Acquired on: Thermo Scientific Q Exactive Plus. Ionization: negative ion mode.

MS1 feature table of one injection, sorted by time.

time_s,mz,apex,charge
1005,646.4321,1.2e5,1
1010,106.0410,9.7e5,1
1010,298.0057,1.8e5,1
1010,124.0015,6.1e5,-
1010,144.9234,4.6e5,-
1013,797.5765,4.4e5,1
1013,758.5644,4.0e5,1
1013,619.4215,1.9e5,1
1014,115.9206,1.0e6,-
1014,144.9234,5.3e5,-
1017,144.9234,4.7e5,-
1019,106.0410,7.8e5,1
1020,84.0090,9.3e5,-
1021,84.9907,4.2e5,-
1025,84.0090,1.0e6,-
1026,90.0097,1.5e5,-
1026,84.9907,5.0e5,-
1026,131.0363,1.1e5,-
1027,191.0075,6.2e5,-
1027,152.9781,1.7e5,1
1027,151.9965,1.6e5,-
1027,100.9336,6.6e5,-
1027,80.0118,1.1e5,1
1028,653.5473,1.3e5,1
1032,144.9234,5.8e5,-
1033,100.9336,6.8e5,-
1033,106.0410,6.6e5,1
1033,84.9907,5.1e5,1
1033,298.0057,3.2e5,1
1034,173.9784,1.5e5,1
1034,405.0040,1.4e5,1
1034,326.9823,1.1e5,1
1034,365.9931,1.1e5,-
1034,145.9835,1.0e5,-
1034,219.9840,1.1e5,1
1034,258.9949,1.1e5,-
1034,169.0255,3.6e5,-
1034,99.9258,1.1e5,-
1035,84.9907,3.9e5,-
1036,144.9234,6.9e5,-
1036,622.4402,1.7e5,-
1037,660.4478,2.0e5,-
1038,116.9208,1.6e5,-
1038,84.0090,1.1e6,1
1038,106.0410,7.9e5,1
1038,621.4368,4.5e5,-
1038,196.0363,2.4e5,1
1041,106.0410,2.4e5,-
1041,298.0057,1.8e5,1
1041,151.9964,1.8e5,-
1041,173.9784,1.1e5,1
1043,191.0074,8.1e5,1
1043,151.9965,1.7e5,1
1043,80.0118,1.4e5,-
1043,101.9808,1.1e5,-
1043,84.9907,6.9e5,1
1046,106.0410,3.4e5,-
1046,614.5362,1.4e5,1
1047,654.5505,1.8e5,1
1049,653.5471,4.2e5,-
1049,772.5802,8.5e5,1
1049,840.5941,1.4e5,1
1050,145.0521,1.2e5,1
1051,90.0097,1.1e5,-
1051,131.0363,1.1e5,-
1052,144.9234,5.9e5,-
1054,116.9284,1.3e5,-
1054,106.0408,1.1e5,-
1055,144.9234,7.2e5,-
1055,131.0363,2.7e5,-
1055,90.0097,2.7e5,-
1055,145.0517,2.3e5,-
1055,107.0443,1.6e5,-
1055,130.0410,1.6e5,-
1055,116.0253,1.4e5,-
1055,107.0362,1.4e5,-
1055,157.0518,1.1e5,-
1055,120.0566,1.0e5,-
1055,151.9965,2.0e5,-
1056,84.0090,8.9e5,-
1057,710.5362,1.2e5,-
1058,151.9965,2.3e5,-
1058,90.0097,1.1e5,-
1059,84.9907,7.0e5,-
1059,84.0090,9.3e5,-
1061,116.9284,1.7e5,-
1062,151.9964,2.8e5,-
1062,89.0244,1.0e5,-
1064,84.9907,7.3e5,-
1064,90.0097,1.3e5,-
1065,84.0090,9.7e5,1
1065,196.0364,1.9e5,-
1065,169.0255,2.6e5,-
1066,84.9906,7.5e5,-
1066,101.9337,1.1e5,-
1067,106.0410,2.5e5,-
1068,151.9965,2.9e5,-
1069,84.0091,9.4e5,-
1070,90.0097,1.6e5,-
1070,131.0363,1.4e5,-
